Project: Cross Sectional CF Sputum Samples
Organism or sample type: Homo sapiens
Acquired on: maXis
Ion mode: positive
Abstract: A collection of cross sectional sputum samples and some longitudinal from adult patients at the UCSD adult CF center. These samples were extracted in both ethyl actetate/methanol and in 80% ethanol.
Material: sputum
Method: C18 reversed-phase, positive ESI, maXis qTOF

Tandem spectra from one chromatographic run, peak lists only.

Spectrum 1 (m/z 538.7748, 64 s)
120.0788;20% 127.0835;23% 129.1053;15% 136.0526;17% 150.0576;15% 155.0815;100% 156.0913;16% 184.1065;14% 189.1058;16% 201.1182;14% 215.0892;15% 226.1133;14% 227.1147;18% 229.1516;15% 230.1156;15% 241.0781;15% 244.1390;14% 259.1028;14% 261.1417;22% 277.0162;16% 277.1122;13% 286.1015;15% 295.1249;15% 306.1344;18% 311.1694;20% 313.8423;15% 326.1673;19% 327.1337;16% 332.0789;27% 339.1908;14% 351.1716;15% 405.1998;18% 420.1433;25% 510.7387;17% 518.2172;15% 522.1819;14%

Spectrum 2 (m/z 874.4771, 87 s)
127.0857;12% 155.0800;12% 179.0730;8% 186.0780;8% 187.1018;8% 195.1097;7% 204.0820;7% 229.1529;7% 252.1313;13% 302.1241;8% 311.1012;7% 341.1889;9% 349.1857;9% 350.1815;7% 380.2305;12% 385.2144;7% 388.2716;7% 389.1747;7% 413.1557;8% 441.1227;7% 449.2219;7% 477.2831;13% 478.2828;7% 483.2160;8% 510.2669;8% 516.2358;7% 526.2985;7% 568.7717;8% 623.3571;9% 631.3581;9% 677.3171;8% 720.3966;34% 721.4285;11% 756.2916;7% 872.0052;7% 874.4744;100%

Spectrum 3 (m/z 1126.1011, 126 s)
116.0397;11% 147.0579;11% 188.0706;100% 205.0940;65% 206.0975;10% 243.0548;8% 245.0886;12% 261.0216;10% 272.1803;8% 348.0714;9% 351.0671;7% 379.2563;10% 399.1938;9% 425.2191;7% 438.7335;9% 471.2562;12% 494.2378;10% 533.2603;8% 541.2501;6% 545.0538;14% 551.2252;12% 592.2591;8% 633.0742;8% 654.1341;14% 664.1988;9% 694.1572;8% 696.2276;9% 795.0667;8% 908.1755;6% 922.0155;15% 923.0349;7% 1035.7339;9% 1042.0260;6% 1085.2939;7% 1102.5068;7% 1106.0344;15%

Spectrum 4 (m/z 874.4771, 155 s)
129.1062;13% 155.0824;11% 156.0835;13% 169.0786;10% 214.0642;10% 341.1854;13% 346.7193;10% 349.1826;20% 354.1657;12% 360.1202;12% 363.1710;10% 388.1465;14% 418.2223;11% 426.1956;14% 432.2498;12% 442.2343;14% 477.2774;14% 478.2778;11% 492.1587;13% 498.2236;12% 504.2854;12% 518.1876;11% 629.2241;14% 631.3546;11% 646.1916;11% 653.7075;11% 656.7759;11% 693.3042;11% 704.3768;11% 720.4048;11% 721.3931;11% 741.3055;10% 747.8691;11% 835.4379;10% 856.4490;12% 874.4776;100%

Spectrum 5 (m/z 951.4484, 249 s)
86.0990;19% 185.0890;17% 205.0830;29% 229.1539;33% 298.1878;16% 314.1280;16% 314.2088;22% 356.1448;46% 358.1501;20% 427.2223;22% 443.1744;24% 467.1658;17% 490.2819;18% 503.2060;30% 508.2732;17% 514.2944;22% 563.2906;18% 600.2496;16% 634.2461;17% 652.2639;100% 653.2679;82% 654.2656;26% 655.3261;25% 662.3256;17% 673.2932;19% 691.3410;16% 721.2895;19% 739.2975;58% 741.2924;17% 774.4111;21% 784.3864;23% 802.3978;20% 803.3973;32% 933.4420;24% 947.5157;21% 951.4438;100%

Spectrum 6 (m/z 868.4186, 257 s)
65.9887;9% 138.0634;8% 167.0916;7% 179.0387;9% 183.1181;10% 204.0907;7% 229.1187;8% 229.1500;8% 256.1375;7% 288.1862;8% 302.1479;100% 302.2068;8% 303.1512;12% 345.1555;9% 363.7852;7% 367.1714;7% 450.1414;7% 453.2299;7% 468.2163;8% 469.2140;8% 539.2755;7% 554.2068;7% 554.2639;9% 555.2518;7% 567.2773;48% 568.2743;19% 571.5350;8% 635.4781;7% 648.3567;10% 669.1271;8% 720.0914;7% 722.1199;9% 776.7607;9% 788.7519;10% 809.5726;8% 868.4199;10%

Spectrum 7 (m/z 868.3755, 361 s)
84.0838;6% 120.0812;5% 126.0483;5% 135.0024;5% 166.0604;5% 197.1281;4% 226.1287;6% 241.1341;5% 245.0705;6% 283.1849;6% 303.9901;5% 309.1205;5% 351.9401;5% 393.3144;5% 401.2190;5% 421.1633;5% 437.1885;17% 437.2383;5% 439.1983;8% 447.3079;5% 451.2138;6% 452.4054;5% 453.1660;100% 453.3234;5% 453.9966;5% 454.1711;52% 455.1648;14% 456.1673;10% 474.2018;5% 474.2906;6% 523.2509;5% 525.7230;5% 540.4654;5% 571.2742;5% 637.0031;6% 715.6128;5%

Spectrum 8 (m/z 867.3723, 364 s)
119.0853;2% 346.1383;2% 437.1886;6% 438.2028;3% 453.1665;100% 453.2481;4% 454.1692;30% 454.2213;5% 454.2747;2% 455.1682;19% 456.1641;3%

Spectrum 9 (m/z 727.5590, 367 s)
104.1101;10% 120.0745;10% 137.1306;9% 145.0519;13% 155.0442;11% 164.9298;9% 170.0649;11% 173.1273;10% 187.1019;11% 201.1219;12% 201.1478;11% 203.1347;11% 207.1035;9% 213.1635;13% 251.1415;11% 270.1182;11% 283.1209;12% 294.3179;14% 296.3286;38% 297.3254;11% 312.2876;12% 313.1468;11% 313.3140;9% 313.3560;100% 314.2827;12% 314.3573;31% 314.3919;11% 354.9293;12% 399.2100;9% 399.2457;10% 437.1925;36% 438.2065;14% 438.7005;9% 490.2834;9% 670.2482;10% 713.8153;10%

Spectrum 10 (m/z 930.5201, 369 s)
130.0477;15% 156.0410;13% 230.1172;15% 230.8975;16% 261.1312;16% 311.1214;11% 324.1172;26% 326.2825;12% 329.1507;14% 330.9781;15% 341.1435;16% 358.1701;100% 359.1668;34% 360.1847;14% 364.1684;13% 437.1929;29% 438.1847;11% 471.2637;13% 472.2747;11% 513.2627;15% 520.3488;13% 653.5251;14% 677.9339;12% 680.9082;13% 695.1747;14% 708.8639;11% 761.7037;11% 762.0000;16% 783.5684;11% 794.2722;15% 815.9259;12% 842.2672;12% 859.4748;11% 875.0323;11% 893.9866;11% 928.4600;15%

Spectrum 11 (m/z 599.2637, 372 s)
142.9369;18% 151.1531;6% 164.9427;6% 171.0906;8% 181.1248;9% 203.1008;6% 203.1405;6% 217.8328;6% 243.1291;5% 251.9804;5% 288.2047;5% 302.9440;5% 311.1241;100% 311.1680;5% 312.1321;6% 313.1278;13% 313.1808;5% 314.0434;6% 314.1392;7% 316.1924;5% 329.1435;6% 330.1216;5% 335.0775;6% 337.2672;7% 338.1046;5% 353.3360;6% 355.0570;5% 359.1065;5% 382.3954;8% 386.1012;5% 401.0753;5% 403.1482;5% 405.1144;5% 437.1949;5% 455.2213;6% 481.2479;7%

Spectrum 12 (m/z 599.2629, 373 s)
95.0818;7% 142.9377;22% 154.8389;6% 164.9229;7% 184.1041;6% 186.2221;7% 241.0877;7% 243.1385;7% 251.1669;7% 257.1344;7% 259.0922;6% 261.0285;8% 309.1308;7% 310.1277;6% 311.1249;100% 311.8841;10% 312.1254;10% 313.1212;6% 314.1245;6% 314.1985;7% 318.8492;7% 322.0341;6% 327.2133;8% 329.1371;24% 330.1508;6% 337.2704;11% 338.2702;6% 368.9908;7% 408.4102;8% 425.1748;7% 438.1946;7% 440.2429;9% 481.2567;10% 493.0814;6% 502.1277;7% 518.9894;7%

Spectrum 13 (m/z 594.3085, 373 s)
120.9572;6% 137.0912;4% 142.9364;19% 143.9433;5% 155.0740;4% 184.0690;4% 229.1699;4% 238.8766;5% 252.8743;4% 258.2704;5% 285.1519;4% 289.1424;6% 290.1397;5% 292.9420;6% 296.1833;4% 307.1243;4% 307.1487;4% 310.1487;5% 310.9650;4% 311.1252;100% 311.1675;6% 312.1279;15% 313.0930;5% 313.1309;7% 315.9981;4% 318.2354;4% 321.2320;4% 327.0047;4% 329.0642;5% 329.1081;7% 329.1366;5% 337.2706;9% 343.1568;4% 352.1557;4% 563.3100;4% 575.4104;6%

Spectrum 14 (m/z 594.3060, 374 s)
104.1080;4% 120.9562;4% 122.9550;5% 142.9395;30% 144.9371;4% 149.1362;5% 158.9247;4% 182.0865;5% 190.9502;4% 236.8835;6% 256.7933;4% 281.0644;4% 291.1412;5% 302.1452;4% 306.1703;4% 311.1248;100% 311.6944;6% 312.1272;18% 313.1267;7% 315.1996;5% 327.1016;4% 329.1346;5% 330.1345;4% 337.2727;6% 352.1536;6% 353.1490;5% 361.1435;4% 429.1105;4% 430.2602;6% 437.2032;4% 438.2012;4% 443.0585;4% 463.0759;4% 466.2684;4% 482.8058;4% 557.3946;4%

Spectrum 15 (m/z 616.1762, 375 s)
81.0671;12% 113.0000;13% 120.0811;14% 155.0145;12% 158.1463;11% 199.1791;12% 201.0774;12% 201.1225;12% 263.1588;9% 263.2234;13% 278.8857;10% 285.1987;11% 306.6784;15% 324.3283;13% 325.2562;8% 333.3185;8% 337.2789;11% 366.0752;8% 425.3262;8% 433.7226;9% 462.0882;11% 489.2790;8% 498.2239;10% 499.1561;8% 514.2133;10% 555.1567;10% 555.3782;8% 556.9347;10% 557.1572;45% 558.1624;45% 559.0103;8% 559.1888;11% 560.4259;8% 614.2206;9% 614.6345;9% 616.1713;100%

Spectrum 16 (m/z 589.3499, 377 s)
44.9556;8% 69.0518;11% 119.0853;11% 120.9558;16% 122.9537;14% 124.1336;9% 138.9171;7% 138.9740;10% 142.9787;9% 180.0799;9% 189.9650;9% 190.9495;11% 203.1231;7% 215.1153;7% 231.2355;10% 237.1280;7% 240.0266;10% 245.1757;12% 266.1693;10% 286.1819;8% 289.0417;9% 289.1432;100% 290.1525;16% 290.2393;8% 291.1373;14% 307.1553;9% 323.1146;10% 339.0990;8% 359.1411;11% 377.1608;7% 388.7142;7% 404.1340;8% 437.1823;7% 474.0653;10% 488.2411;9% 529.1732;9%

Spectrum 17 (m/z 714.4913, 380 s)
95.0857;3% 120.0879;4% 121.1006;3% 135.0783;4% 135.1152;3% 154.9626;4% 165.0905;3% 187.9269;3% 189.0869;4% 189.9635;4% 194.1169;5% 204.1846;3% 211.1978;8% 218.7581;3% 245.1201;3% 248.2424;4% 253.2632;5% 264.2769;7% 265.2528;10% 265.8943;3% 272.1578;4% 272.2955;3% 282.2055;3% 282.2780;100% 283.2787;29% 296.8576;3% 300.2896;15% 301.2839;11% 311.1341;6% 415.2076;4% 420.0542;4% 437.1821;3% 522.3552;3% 525.0848;4% 595.4429;3% 653.2051;3%

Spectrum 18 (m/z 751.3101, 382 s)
130.0681;10% 133.0826;9% 136.0783;11% 137.0912;10% 168.0052;11% 177.0653;10% 184.0744;21% 187.1457;11% 213.1580;10% 254.1499;9% 272.2989;9% 275.1339;8% 311.1253;10% 323.3591;8% 324.8443;9% 333.2073;8% 334.2558;8% 335.2487;8% 336.6661;9% 337.1032;100% 338.1023;19% 338.1377;9% 339.3469;9% 339.3715;17% 339.4183;9% 345.7173;9% 361.2269;12% 405.6790;9% 407.1498;8% 437.1920;62% 438.2029;16% 439.2063;8% 440.8731;9% 440.9733;10% 465.0462;9% 502.2704;8%

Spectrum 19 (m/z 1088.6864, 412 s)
104.1061;11% 184.0728;9% 247.1973;8% 250.1471;8% 266.2939;11% 285.3196;7% 378.4520;11% 388.3778;8% 395.2561;7% 420.2902;25% 422.2979;9% 431.3000;10% 438.1306;8% 438.2973;100% 438.3559;8% 439.3019;51% 440.2987;11% 460.2815;11% 482.3594;12% 483.3608;8% 504.3458;12% 504.4554;8% 518.2875;10% 518.3328;9% 522.3571;8% 523.3732;8% 525.8958;9% 529.3341;8% 544.3348;23% 545.1984;10% 545.3301;8% 563.3145;9% 769.5032;8% 784.5201;10% 868.4877;9% 908.5602;7%

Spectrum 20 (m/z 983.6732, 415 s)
76.9050;8% 104.1057;37% 156.0533;8% 161.1150;7% 184.0815;9% 199.0584;6% 217.1584;8% 230.1066;7% 244.8741;7% 373.7523;7% 429.3451;7% 443.2475;19% 445.2661;9% 453.2382;7% 477.5783;7% 480.3443;15% 482.3604;17% 483.4742;8% 486.2621;8% 502.3250;100% 503.3292;32% 504.3426;91% 505.3441;28% 507.2631;7% 522.3500;12% 524.3694;8% 529.2379;9% 536.9442;8% 544.3373;91% 545.3461;15% 546.3354;9% 546.3658;9% 584.4194;9% 922.0083;13% 981.6449;10% 983.6626;17%

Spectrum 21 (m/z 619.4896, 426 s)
95.0875;2% 151.1676;2% 197.9186;3% 198.1534;2% 201.0885;2% 229.2117;3% 231.8497;2% 259.8026;3% 261.0474;2% 282.2719;2% 283.0204;3% 283.8100;2% 285.2769;2% 288.9337;2% 299.0980;3% 308.2340;2% 315.2101;2% 321.1230;2% 321.1603;3% 321.2385;100% 321.6943;2% 322.2413;25% 322.2993;2% 341.3044;14% 342.3060;6% 352.1296;2% 420.2573;2% 435.2057;2% 477.9922;2% 497.1414;2% 524.2645;2% 579.2404;2% 583.3142;2%

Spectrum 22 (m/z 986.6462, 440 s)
142.0250;6% 163.1222;6% 184.0689;6% 200.1792;7% 227.0411;6% 310.3056;7% 329.2985;6% 339.0629;7% 341.3040;22% 342.3104;10% 389.1774;6% 411.1464;6% 421.2701;14% 461.2645;11% 464.3141;26% 465.3062;12% 473.9448;7% 480.8902;6% 482.3209;100% 482.3883;12% 483.3282;15% 500.3071;6% 504.1518;6% 504.3022;56% 504.4136;6% 505.3109;19% 506.3151;11% 506.3572;6% 526.2979;8% 527.3152;6% 545.9459;7% 546.3641;9% 611.4844;7% 625.7039;7% 762.0711;6% 795.5723;7%

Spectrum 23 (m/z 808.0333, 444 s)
87.0998;5% 104.1065;15% 105.1153;6% 129.0882;4% 138.0587;6% 184.0777;16% 198.1088;4% 331.2420;4% 444.2517;5% 457.5398;4% 464.2058;4% 482.3212;5% 487.2865;13% 499.2537;5% 524.3669;10% 525.3755;13% 525.4352;4% 536.8982;4% 538.3732;6% 544.9476;5% 546.2913;5% 546.3500;100% 546.4568;4% 546.6587;4% 547.1169;4% 547.3574;35% 547.4186;6% 548.3564;15% 548.4476;6% 549.3418;5% 614.4816;5% 624.2774;4% 661.1904;4% 663.2571;4% 805.5276;4% 806.4532;8%

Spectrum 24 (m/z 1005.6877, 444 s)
51.9329;5% 104.1065;7% 184.0733;8% 184.1174;3% 200.9928;3% 225.2354;3% 237.1222;4% 264.2758;3% 284.0215;3% 342.3027;5% 428.9375;4% 430.7179;3% 478.4780;4% 480.3496;3% 482.3177;5% 483.3243;3% 484.3358;3% 487.2775;9% 492.4103;3% 506.3546;3% 523.4458;3% 524.0236;3% 524.3681;100% 525.3739;37% 526.3752;11% 529.2196;3% 546.2988;3% 546.3486;11% 547.3544;17% 548.3641;4% 562.3381;3% 606.2895;3% 689.3268;3% 751.2166;3% 795.2469;4% 796.3516;3%

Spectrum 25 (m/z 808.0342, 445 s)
105.0677;5% 131.0790;6% 184.0735;13% 185.0791;6% 186.0811;6% 345.1520;7% 363.9295;5% 408.2375;5% 409.9946;5% 425.0887;6% 431.2218;5% 446.3370;5% 487.2808;16% 488.2872;9% 493.9514;6% 518.3602;5% 524.3677;14% 544.3283;5% 545.7659;5% 546.2900;5% 546.3503;100% 546.4547;6% 547.3511;40% 547.4598;6% 548.2991;5% 548.3491;9% 549.3448;6% 551.2636;5% 570.2827;6% 572.3647;5% 575.2674;5% 608.2544;6% 669.6315;5% 741.4201;5% 754.5500;5% 806.5216;5%

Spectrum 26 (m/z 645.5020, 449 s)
87.0442;2% 90.0615;2% 104.1081;3% 111.1208;3% 133.0987;3% 187.0912;2% 213.7736;3% 269.1946;2% 281.2744;2% 303.0652;2% 317.1440;2% 323.2541;3% 330.0999;2% 339.9531;2% 341.2088;2% 341.2979;5% 342.2073;2% 343.2242;3% 343.2672;3% 345.2364;100% 346.2387;20% 346.2688;25% 346.3347;3% 347.0532;4% 347.2699;7% 348.9775;2% 363.2466;2% 379.2298;2% 432.2874;3% 487.2673;2% 524.3470;2% 534.3497;2% 547.3591;3% 583.4301;2% 624.1833;2% 627.4601;2%

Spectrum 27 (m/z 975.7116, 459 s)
104.1071;10% 176.1142;4% 184.0747;4% 248.7249;4% 296.2003;4% 313.9518;4% 341.6779;4% 346.2348;4% 365.0148;5% 386.2535;4% 409.0049;4% 423.1685;4% 424.3470;4% 466.3265;22% 467.7807;4% 471.2831;8% 471.7144;4% 488.3183;5% 508.1010;4% 508.1816;5% 508.3758;56% 508.4854;7% 509.3781;29% 510.2970;5% 510.3895;100% 511.3920;29% 511.4628;4% 512.3968;6% 514.3195;7% 531.3771;8% 532.3762;15% 533.3728;5% 536.3049;6% 557.2743;7% 577.2524;4% 630.3072;5%

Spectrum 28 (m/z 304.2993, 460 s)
80.0490;27% 81.0564;10% 82.9900;6% 106.0625;10% 144.0078;9% 166.0937;9% 173.1301;10% 174.0652;8% 183.9288;4% 184.0718;8% 201.2411;9% 215.1041;12% 217.1730;10% 221.1196;7% 241.2020;9% 258.0310;10% 270.9655;6% 282.0119;11% 290.6839;13% 304.2989;100%

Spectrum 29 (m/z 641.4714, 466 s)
104.1022;8% 136.0830;7% 155.1039;9% 203.0444;8% 205.0208;8% 219.1377;8% 235.1004;10% 271.0834;7% 271.9646;7% 289.2488;7% 294.1821;8% 301.9798;7% 304.9372;10% 311.3545;7% 321.2360;7% 337.1151;7% 341.1510;7% 341.2961;8% 343.2217;100% 343.2923;9% 344.2233;36% 345.2388;19% 346.2542;10% 357.2220;8% 379.1800;7% 455.2303;8% 459.2643;8% 468.8740;9% 507.1073;7% 508.2540;8% 521.1705;7% 526.3160;7% 556.4149;7% 558.3981;7% 620.8610;11% 637.9621;10%

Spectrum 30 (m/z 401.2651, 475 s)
85.0967;9% 97.0301;11% 98.0608;8% 107.0803;9% 109.1182;7% 110.0672;7% 111.0056;7% 118.1394;5% 119.0898;9% 136.0945;9% 136.1107;6% 136.9283;9% 137.1377;7% 149.1289;6% 170.1921;6% 174.1385;6% 194.0975;10% 204.0738;8% 236.7796;4% 244.7872;11% 271.1355;9% 283.2584;6% 311.2917;100% 311.3363;9% 312.2939;29% 313.3111;5% 324.0850;6% 334.1176;7% 341.3620;6% 343.0831;8% 343.2267;6% 345.2368;6% 362.1719;8% 381.3970;6% 399.3069;20% 401.2705;12%

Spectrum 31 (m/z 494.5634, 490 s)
97.1007;12% 109.0997;16% 115.0486;12% 120.0617;12% 134.9999;15% 140.0680;13% 155.0049;11% 161.9693;12% 162.0453;14% 167.0894;10% 168.0363;10% 168.1858;12% 184.0773;14% 184.0989;11% 184.9820;12% 200.1373;13% 209.1258;12% 225.7374;10% 261.0898;13% 280.0061;13% 283.9283;13% 284.2902;12% 304.0631;10% 308.1080;13% 317.2118;10% 321.3286;16% 322.3371;23% 322.9449;16% 323.3517;13% 324.3504;12% 335.1872;12% 340.3606;21% 341.3052;17% 369.1861;10% 492.4467;11% 494.5646;100%

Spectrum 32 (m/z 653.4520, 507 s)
101.0639;3% 111.0705;3% 156.0956;3% 163.0461;3% 166.0603;3% 184.0798;3% 219.1717;3% 249.1609;4% 259.1818;3% 263.2041;4% 267.1203;11% 267.1730;3% 269.0186;3% 294.2023;4% 313.0508;3% 321.1429;3% 321.7488;3% 323.1815;8% 325.2671;3% 347.0788;4% 349.2125;100% 350.2134;35% 351.2089;5% 352.2159;3% 353.2644;3% 379.2415;3% 387.2701;4% 415.1689;6% 433.1826;4% 438.3097;3% 471.2405;5% 527.2937;5% 593.4412;3% 614.3391;3% 639.3179;5% 651.4280;3%

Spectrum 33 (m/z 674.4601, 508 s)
104.1082;12% 109.1058;11% 184.0720;65% 207.0723;12% 219.1712;14% 242.2776;10% 248.1610;10% 267.1208;100% 268.1248;20% 313.0087;11% 323.1839;84% 324.1809;21% 337.1037;10% 343.2379;13% 347.0530;10% 349.2074;79% 350.2117;36% 357.2218;11% 375.2146;16% 379.2399;14% 387.2428;11% 415.1734;22% 416.1721;15% 433.1852;31% 434.1818;15% 434.1894;12% 451.4545;10% 471.2372;25% 472.2382;10% 473.2487;10% 489.2457;18% 489.3558;11% 527.2924;25% 528.3036;21% 530.4144;11% 583.3553;10%

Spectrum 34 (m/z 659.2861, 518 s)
126.0571;4% 127.0882;3% 133.0849;5% 164.0019;3% 164.0656;5% 184.0708;4% 213.9190;3% 267.1015;4% 275.1140;5% 291.9731;4% 302.2352;3% 310.2677;4% 312.0807;4% 321.1357;3% 337.0235;3% 357.7328;5% 375.2366;4% 383.3134;4% 386.2458;3% 391.1566;5% 395.0863;4% 396.8902;4% 397.1635;3% 421.2119;3% 465.2775;4% 501.3528;4% 507.3530;4% 528.3514;4% 582.2429;10% 583.2451;8% 584.2405;5% 639.3169;6% 640.3115;5% 650.2362;3% 657.3881;4% 659.2874;100%

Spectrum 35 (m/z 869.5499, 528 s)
56.0619;5% 92.0628;4% 138.9104;4% 165.0985;3% 184.0685;6% 204.0852;3% 283.0109;3% 294.0489;4% 302.7400;3% 320.8366;3% 339.2827;4% 347.2936;3% 351.2357;6% 357.1879;3% 366.1362;3% 419.1853;5% 419.8264;3% 465.1533;3% 467.2608;4% 477.2833;3% 517.2609;3% 523.2097;3% 523.3325;4% 531.9721;3% 537.4285;3% 553.1017;4% 553.2544;100% 553.3390;5% 553.4202;3% 554.2581;39% 555.1397;3% 555.2559;20% 556.2610;9% 557.1696;4% 563.5366;3% 809.6409;4%

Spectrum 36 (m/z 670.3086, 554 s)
91.0526;11% 97.0632;12% 99.0282;14% 124.8434;9% 137.0188;10% 150.0965;11% 172.8840;14% 184.0721;100% 195.0039;10% 196.8571;10% 197.0049;9% 208.0026;8% 260.9285;10% 302.9540;10% 311.3017;9% 311.8239;9% 324.2671;10% 329.0953;9% 396.2363;10% 409.1048;10% 423.3356;13% 424.4120;9% 446.1724;9% 449.1671;10% 458.9394;9% 465.2299;12% 466.2374;10% 467.2342;13% 541.1530;16% 542.2403;9% 597.2250;36% 598.2291;23% 599.2246;9% 648.2546;9% 653.2786;32% 655.3091;12%

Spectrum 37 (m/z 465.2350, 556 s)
90.9769;18% 98.9843;13% 124.9348;10% 127.0680;18% 160.0370;19% 169.0840;11% 170.9607;12% 189.1580;18% 242.2528;10% 260.7973;11% 270.0956;15% 270.2754;16% 293.1497;11% 312.3196;17% 316.8256;8% 320.1569;10% 320.7370;16% 329.1472;10% 331.7030;6% 356.9964;14% 371.7914;17% 391.3101;10% 414.3453;17% 426.4095;13% 432.4239;15% 449.2312;13% 462.3236;8% 463.2645;11% 463.4185;18% 465.2344;100%

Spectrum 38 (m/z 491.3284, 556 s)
78.8735;46% 97.0986;47% 99.0278;35% 117.0508;42% 120.0818;100% 129.0476;47% 154.1249;40% 156.9164;39% 173.1379;40% 184.8844;50% 198.8792;41% 201.1198;36% 206.0652;41% 216.1199;35% 238.2656;49% 240.2655;71% 242.2744;37% 247.2443;35% 250.0529;41% 252.2582;40% 252.9786;47% 266.2899;34% 270.3138;45% 298.2551;65% 299.0366;42% 299.2598;48% 300.2479;35% 305.1001;45% 308.1146;38% 361.1551;83% 366.1629;47% 380.3535;42% 436.2479;34% 482.7975;35% 488.4750;50% 491.3227;37%

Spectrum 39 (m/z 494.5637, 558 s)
85.1003;3% 95.0876;3% 105.1125;3% 107.0556;3% 107.0700;3% 109.1015;4% 115.0782;3% 120.0833;3% 125.0392;3% 140.0654;4% 149.0804;5% 175.1499;3% 176.1458;4% 184.0734;6% 184.8843;3% 200.9675;3% 204.0879;4% 213.1056;3% 216.1811;4% 242.2796;9% 252.0434;3% 257.1407;3% 263.0718;3% 264.9582;3% 268.2592;3% 270.3205;6% 294.2772;3% 298.2669;4% 322.0626;4% 329.1975;3% 357.1915;4% 362.2513;3% 405.3625;4% 476.2457;4% 492.4084;5% 494.5647;100%

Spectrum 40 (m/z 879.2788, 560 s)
128.1420;5% 146.9858;8% 172.1111;13% 173.1169;5% 184.0726;46% 185.0775;9% 226.2570;4% 284.0015;4% 286.0387;6% 287.6986;6% 291.1516;4% 311.2875;4% 401.1230;4% 423.2625;4% 443.2469;4% 471.1049;100% 472.1020;20% 472.7728;5% 473.0019;5% 473.1020;65% 473.1732;4% 474.1056;10% 475.0984;4% 489.2307;4% 536.5115;5% 592.4051;5% 596.3987;4% 603.5364;7% 604.5475;5% 605.5655;4% 636.6013;4% 810.6057;4% 822.6509;4% 876.6798;5% 877.4860;4% 877.6805;7%
